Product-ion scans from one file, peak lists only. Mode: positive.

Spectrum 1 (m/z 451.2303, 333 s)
451.2303:100

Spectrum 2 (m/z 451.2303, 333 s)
451.2301:100 395.1678:5 350.1719:2 261.3226:2 223.7518:2 134.8291:1 74.0969:2

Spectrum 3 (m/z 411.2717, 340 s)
411.2717:100

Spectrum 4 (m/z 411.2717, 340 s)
411.2715:100 184.0652:2 93.9404:2 86.1158:2 63.9370:2

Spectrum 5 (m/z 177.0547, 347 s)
177.0547:100

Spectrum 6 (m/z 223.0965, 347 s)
223.0965:100

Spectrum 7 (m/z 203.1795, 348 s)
203.1795:100

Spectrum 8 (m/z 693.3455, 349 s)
693.3457:100

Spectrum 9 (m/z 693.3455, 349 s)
693.3444:100 628.1162:7 594.8256:8 465.2061:19 302.1992:7 275.2917:8 220.8130:7 146.1032:7 115.0399:8 85.0289:11 74.0856:13

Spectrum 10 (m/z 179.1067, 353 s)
179.1067:100

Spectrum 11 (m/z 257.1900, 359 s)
257.1899:100 255.1956:2

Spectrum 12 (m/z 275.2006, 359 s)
275.2006:100

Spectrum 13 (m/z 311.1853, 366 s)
311.1854:100

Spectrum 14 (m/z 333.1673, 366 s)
333.1673:100

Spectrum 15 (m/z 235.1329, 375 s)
235.1329:100

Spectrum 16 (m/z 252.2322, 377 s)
252.2322:100

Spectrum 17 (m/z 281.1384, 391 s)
281.1385:100

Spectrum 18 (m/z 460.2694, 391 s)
460.2697:100

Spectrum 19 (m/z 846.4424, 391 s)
846.4427:100

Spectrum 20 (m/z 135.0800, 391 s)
135.0802:100 120.0885:18

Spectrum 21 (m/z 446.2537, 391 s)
446.2539:100

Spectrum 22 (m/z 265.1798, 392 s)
265.1797:100

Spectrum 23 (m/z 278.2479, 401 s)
278.2479:100

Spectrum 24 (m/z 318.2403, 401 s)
318.2403:100

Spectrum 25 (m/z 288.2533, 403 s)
288.2533:100

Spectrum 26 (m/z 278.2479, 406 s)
278.2480:100

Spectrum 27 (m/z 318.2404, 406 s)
318.2404:100

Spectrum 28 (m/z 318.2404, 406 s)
318.2402:100 308.2845:2 241.7309:2 180.9324:2 172.8986:2 104.9237:2 74.0991:2

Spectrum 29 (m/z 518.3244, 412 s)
518.3243:100

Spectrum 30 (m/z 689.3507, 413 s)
689.3509:100

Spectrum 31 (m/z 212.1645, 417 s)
212.1645:100

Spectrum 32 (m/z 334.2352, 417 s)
334.2352:100

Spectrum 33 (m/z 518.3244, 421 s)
518.3243:100

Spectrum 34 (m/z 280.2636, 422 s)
280.2635:100

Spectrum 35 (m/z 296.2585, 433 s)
296.2585:100

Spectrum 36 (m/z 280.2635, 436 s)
280.2635:100

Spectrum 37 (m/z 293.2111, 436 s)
293.2111:100

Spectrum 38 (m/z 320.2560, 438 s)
320.2560:100

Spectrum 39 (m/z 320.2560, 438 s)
320.2558:100 259.0162:1 202.9923:1 165.9799:1 93.8979:1

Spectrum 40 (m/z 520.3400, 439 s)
520.3400:100

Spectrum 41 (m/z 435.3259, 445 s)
435.3259:100

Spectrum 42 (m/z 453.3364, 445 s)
453.3363:100

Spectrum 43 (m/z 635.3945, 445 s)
635.3942:100

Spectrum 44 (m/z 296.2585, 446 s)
296.2585:100

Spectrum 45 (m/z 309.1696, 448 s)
309.1696:100

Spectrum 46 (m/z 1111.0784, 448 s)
1111.0787:100 1110.0719:7

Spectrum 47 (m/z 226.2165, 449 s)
226.2165:100

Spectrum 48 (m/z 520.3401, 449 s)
520.3402:100

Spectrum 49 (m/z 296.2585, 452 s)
296.2585:100

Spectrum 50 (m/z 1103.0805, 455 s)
1103.0809:100 1101.0670:4

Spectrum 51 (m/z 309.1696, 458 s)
309.1696:100

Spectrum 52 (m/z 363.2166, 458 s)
363.2165:100

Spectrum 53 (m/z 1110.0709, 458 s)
1110.0704:100

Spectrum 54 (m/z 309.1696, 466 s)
309.1697:100

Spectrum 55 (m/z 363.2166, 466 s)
363.2167:100

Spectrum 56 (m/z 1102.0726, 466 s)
1102.0732:100 1101.0671:9

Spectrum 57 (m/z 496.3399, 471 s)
496.3400:100

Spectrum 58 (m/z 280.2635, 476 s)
280.2635:100

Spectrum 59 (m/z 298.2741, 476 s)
298.2741:100

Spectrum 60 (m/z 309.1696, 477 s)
309.1696:100
